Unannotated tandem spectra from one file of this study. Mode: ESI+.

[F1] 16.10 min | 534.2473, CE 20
<m_z>58.052 60.092 91.017 156.077 172.797 205.855 224.016 234.747 301.924 313.118 358.094 534.245</m_z>
<ab>2 1 2 5 2 1 1 1 2 2 2 100</ab>

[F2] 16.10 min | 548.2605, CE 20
<m_z>69.973 89.060 121.146 133.086 134.089 156.077 161.988 233.217 233.826 249.041 262.150 268.842 342.979 430.238 467.000 515.089 548.260</m_z>
<ab>3 7 3 6 4 4 1 3 3 3 3 2 3 3 3 3 100</ab>

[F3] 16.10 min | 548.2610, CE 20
<m_z>52.910 73.992 81.941 82.926 89.060 133.086 156.076 177.112 247.176 283.903 306.844 372.180 436.402 479.699 489.686 516.482 529.077 548.261</m_z>
<ab>2 1 2 1 3 4 4 2 2 2 2 2 1 1 1 1 2 100</ab>

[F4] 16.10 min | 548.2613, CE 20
<m_z>89.060 90.998 93.877 130.850 133.086 156.077 178.224 326.109 343.792 466.236 548.261</m_z>
<ab>4 2 2 2 3 3 5 3 3 3 100</ab>

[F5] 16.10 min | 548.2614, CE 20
<m_z>52.899 65.913 76.938 89.060 99.051 133.086 135.050 143.919 156.076 233.257 309.782 364.198 388.664 402.051 545.777 548.262</m_z>
<ab>3 3 2 3 1 3 2 2 3 2 1 2 2 3 3 100</ab>

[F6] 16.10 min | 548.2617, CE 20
<m_z>89.060 113.989 130.109 133.086 156.077 205.094 285.706 348.051 350.303 431.740 471.236 510.704 548.261</m_z>
<ab>4 1 2 2 5 2 2 2 2 2 2 2 100</ab>

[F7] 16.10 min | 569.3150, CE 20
<m_z>52.963 79.108 107.899 115.083 119.970 216.799 219.163 226.046 300.917 317.904 513.566 569.315</m_z>
<ab>4 4 6 5 4 6 7 7 7 6 6 100</ab>

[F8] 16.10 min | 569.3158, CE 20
<m_z>60.934 62.981 94.977 132.937 168.201 170.060 197.075 199.048 215.756 244.007 273.701 324.990 325.096 368.385 468.063 525.088 526.814 569.315</m_z>
<ab>1 1 1 2 2 7 1 2 2 2 2 2 6 1 2 4 2 100</ab>

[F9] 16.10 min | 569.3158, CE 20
<m_z>56.082 61.992 69.997 91.978 103.069 131.133 137.883 145.985 178.205 204.231 309.705 327.333 337.336 338.973 449.111 540.273 550.090 569.315</m_z>
<ab>3 5 3 5 5 5 5 5 5 5 6 5 5 5 6 6 5 100</ab>

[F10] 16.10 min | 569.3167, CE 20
<m_z>178.226 181.089 192.784 254.204 265.844 268.194 296.755 338.783 353.668 361.361 398.176 508.394 527.273 569.316</m_z>
<ab>9 4 2 2 3 3 4 2 3 3 3 2 3 100</ab>

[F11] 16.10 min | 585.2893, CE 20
<m_z>86.945 155.087 170.061 178.223 229.998 249.198 252.094 318.231 341.068 348.797 377.866 418.143 430.467 464.181 585.289</m_z>
<ab>4 4 14 16 2 4 2 3 7 3 2 11 2 8 100</ab>

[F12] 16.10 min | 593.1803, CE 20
<m_z>67.081 136.177 144.072 178.032 194.027 251.042 276.827 355.071 367.842 390.464 417.148 468.406 518.490 529.571 532.127 593.180</m_z>
<ab>5 4 5 100 6 12 5 16 5 5 22 4 4 5 41 21</ab>

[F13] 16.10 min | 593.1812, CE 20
<m_z>50.983 68.884 151.137 178.033 306.024 345.315 370.333 397.930 412.255 417.147 475.131 532.128 593.178</m_z>
<ab>5 6 6 100 5 5 6 6 5 12 5 56 25</ab>

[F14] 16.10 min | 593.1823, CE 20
<m_z>51.066 60.041 178.033 355.071 417.148 435.804 472.106 532.128 570.524 593.182</m_z>
<ab>4 4 100 6 16 5 7 46 5 33</ab>

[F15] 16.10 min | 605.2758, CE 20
<m_z>148.126 178.230 201.942 224.827 231.044 249.214 290.209 340.899 386.393 429.145 443.535 459.969 516.771 574.045 605.275</m_z>
<ab>1 1 1 2 2 2 2 2 2 6 2 1 2 1 100</ab>

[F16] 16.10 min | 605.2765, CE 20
<m_z>144.859 148.027 161.910 174.085 178.229 206.041 207.908 212.794 231.760 231.773 246.786 290.060 327.988 429.145 548.623 582.193 600.177 605.275</m_z>
<ab>2 2 2 1 2 2 2 2 1 2 2 2 1 7 1 2 1 100</ab>

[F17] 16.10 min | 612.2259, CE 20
<m_z>104.962 118.158 161.079 178.226 191.231 213.124 274.144 282.132 319.971 339.887 357.067 395.902 436.197 450.176 480.398 551.828 593.861 612.229</m_z>
<ab>6 6 6 11 6 10 58 6 6 6 12 6 39 100 5 6 7 55</ab>

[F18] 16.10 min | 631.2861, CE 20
<m_z>90.015 102.114 130.015 132.987 175.902 227.083 335.088 393.094 436.323 441.059 482.515 517.882 529.048 583.575 585.281 629.039 629.452</m_z>
<ab>6 6 6 7 6 6 5 6 6 6 7 6 6 6 100 6 6</ab>

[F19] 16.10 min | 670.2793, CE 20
<m_z>114.066 432.134 459.169</m_z>
<ab>100 14 4</ab>

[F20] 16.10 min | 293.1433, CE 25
<m_z>130.050 149.024 170.061 178.226 196.087 206.026 213.091 228.915 240.113 249.118 251.060 251.900 257.118 269.910 271.131 275.127 276.030 293.144</m_z>
<ab>2 4 4 2 2 2 7 2 2 2 1 2 1 2 20 3 2 100</ab>

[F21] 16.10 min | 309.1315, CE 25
<m_z>84.960 92.997 119.974 128.861 137.046 155.903 155.975 156.139 210.886 229.050 286.933 292.982 309.132</m_z>
<ab>4 3 2 2 3 2 3 3 3 4 4 2 100</ab>

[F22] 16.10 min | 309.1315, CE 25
<m_z>93.856 95.049 109.036 114.128 137.046 170.060 187.973 189.006 215.023 222.824 240.249 244.872 263.873 265.112 286.063 287.081 291.090 309.132</m_z>
<ab>2 3 2 3 4 4 3 4 3 2 2 3 3 6 3 3 3 100</ab>

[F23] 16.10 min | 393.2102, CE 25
<m_z>59.993 84.081 108.059 178.227 216.139 217.084 217.123 217.141 235.132 243.100 274.708 326.389 333.079 337.093 393.210</m_z>
<ab>1 2 1 2 2 6 4 3 2 2 2 2 3 2 100</ab>

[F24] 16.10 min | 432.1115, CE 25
<m_z>130.066 160.990 179.001 239.037 257.048 275.058 298.074 303.038</m_z>
<ab>4 5 6 9 100 60 7 5</ab>

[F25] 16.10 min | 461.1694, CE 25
<m_z>130.066 170.995 178.186 189.006 213.823 216.107 223.097 259.049 259.087 277.059 287.216 303.055 312.694 345.068 420.387 431.738 438.030 461.168</m_z>
<ab>6 75 5 100 5 6 6 21 8 10 5 6 5 6 5 5 8 35</ab>

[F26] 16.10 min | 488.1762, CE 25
<m_z>187.110 223.040 231.100 259.095 277.106 278.109 311.146 311.182 312.089</m_z>
<ab>5 11 9 5 100 10 8 11 4</ab>

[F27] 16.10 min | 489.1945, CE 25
<m_z>312.217 313.162 489.194</m_z>
<ab>4 100 9</ab>

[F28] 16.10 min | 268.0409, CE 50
<m_z>56.965 116.966 128.986 136.062 141.998 146.060 158.988 165.091 180.014 188.896 198.024 206.907 216.891 223.020</m_z>
<ab>17 5 4 6 4 4 6 8 5 14 100 4 9 9</ab>

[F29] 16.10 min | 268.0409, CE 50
<m_z>56.965 81.070 84.960 110.976 116.966 128.986 144.981 158.988 165.091 178.224 180.014 188.896 198.024 206.907 216.891 223.020</m_z>
<ab>19 4 8 4 6 7 4 7 10 8 4 12 100 6 9 10</ab>

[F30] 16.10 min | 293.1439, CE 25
<m_z>73.052 122.898 133.042 149.024 163.019 170.061 213.091 223.905 228.913 233.081 233.889 243.146 268.958 271.131 275.091 275.126 275.142 293.145</m_z>
<ab>4 3 5 23 4 5 44 6 7 4 5 5 4 19 4 14 6 100</ab>

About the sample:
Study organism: Homo sapiens
Title: Recurrent unidentified spectra of human urine (consensus spectra)
